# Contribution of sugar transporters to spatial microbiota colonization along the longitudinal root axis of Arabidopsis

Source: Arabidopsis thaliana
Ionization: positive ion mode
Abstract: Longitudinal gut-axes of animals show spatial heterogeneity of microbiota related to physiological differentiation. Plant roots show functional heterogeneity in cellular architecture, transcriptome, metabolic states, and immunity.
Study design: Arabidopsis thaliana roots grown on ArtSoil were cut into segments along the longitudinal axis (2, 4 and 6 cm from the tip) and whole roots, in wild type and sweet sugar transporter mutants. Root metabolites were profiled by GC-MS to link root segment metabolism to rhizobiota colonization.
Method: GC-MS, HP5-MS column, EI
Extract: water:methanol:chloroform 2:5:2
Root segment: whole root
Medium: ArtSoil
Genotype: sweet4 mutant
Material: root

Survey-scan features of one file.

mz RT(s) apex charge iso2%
323.1 1317 1.5e3 - -
139.0 1317 1.5e3 - -
319.2 1317 7.7e3 1 16
245.1 1317 6.1e3 1 29
232.1 1317 5.6e3 - -
203.0 1317 3.8e3 - -
155.0 1317 3.6e3 - -
236.1 1317 3.4e3 - -
332.1 1317 3.0e3 - -
233.1 1317 2.5e3 - -
220.1 1317 2.5e3 - -
150.0 1317 2.3e3 - -
333.1 1317 2.2e3 - -
162.0 1317 1.9e3 - -
234.0 1317 1.6e3 - -
128.0 1317 1.6e3 - -
215.0 1317 1.5e3 - -
346.1 1317 1.9e3 - -
435.2 1319 1.5e3 1 27
305.1 1319 6.2e3 - -
318.1 1319 6.2e3 - -
319.1 1319 5.1e3 - -
265.0 1319 4.8e3 - -
293.1 1319 3.5e3 1 -
307.1 1319 1.9e3 - -
190.0 1319 1.6e3 - -
266.0 1319 1.6e3 - -
230.1 1320 6.1e3 - -
433.2 1320 5.2e3 - -
434.2 1320 2.5e3 - -
306.1 1320 2.2e3 - -
291.1 1320 1.8e3 - -
345.1 1320 1.7e3 - -
344.1 1320 1.6e3 - -
354.2 1328 7.7e3 - -
450.2 1328 1.8e3 - -
327.0 1329 1.1e4 1 -
279.1 1329 6.6e3 - -
205.0 1329 6.5e3 - -
370.1 1329 6.5e3 - -
339.1 1329 5.1e3 1 -
145.1 1329 4.8e3 - -
371.1 1329 4.1e3 1 -
399.0 1329 4.0e3 1 -
206.0 1329 3.4e3 - -
475.0 1329 2.7e3 - -
326.0 1329 2.5e3 - -
413.1 1329 2.4e3 - -
359.0 1329 2.4e3 - -
577.2 1329 2.3e3 1 -
250.9 1329 2.1e3 - -
235.1 1329 2.0e3 - -
220.0 1329 1.5e3 - -
323.0 1329 1.4e3 - -
401.0 1329 9.8e3 1 -
415.1 1329 9.5e3 1 -
505.2 1329 7.9e3 1 18
265.0 1329 7.6e3 1 -
325.0 1329 6.4e3 - -
461.0 1329 3.4e3 1 -
417.0 1329 3.0e3 1 18
280.1 1329 2.9e3 - -
489.0 1329 2.7e3 1 -
353.1 1329 2.5e3 - -
535.0 1329 2.2e3 1 -
459.0 1329 1.8e3 1 -
285.0 1329 1.8e3 - -
403.0 1329 3.5e3 1 -
183.1 1330 1.7e3 - -
189.0 1330 3.3e3 - -
231.1 1330 2.5e3 - -
271.1 1331 3.8e3 - -
319.1 1331 2.7e3 - -
157.0 1331 2.2e3 - -
203.0 1331 1.9e3 - -
169.1 1331 7.0e3 1 14
243.1 1331 4.2e3 - -
230.1 1331 3.1e3 - -
258.1 1331 1.9e3 - -
229.0 1331 1.5e3 - -
316.1 1331 1.9e3 - -
236.0 1331 1.6e3 - -
315.1 1331 5.4e3 - -
299.0 1331 3.0e3 1 -
378.2 1345 1.9e3 - -
361.1 1345 1.7e3 - -
450.2 1345 1.5e3 1 26
455.4 1352 1.5e3 1 23
295.1 1354 1.8e3 - -
361.1 1358 2.1e3 - -
236.0 1360 1.8e3 - -
219.0 1360 2.9e3 - -
156.9 1360 1.5e3 - -
121.0 1360 1.5e3 - -
134.0 1360 4.9e3 - -
119.0 1360 6.4e3 - -
169.0 1365 3.8e3 1 -
243.1 1365 2.8e3 - -
271.1 1365 2.6e3 1 -
319.1 1365 1.5e3 - -
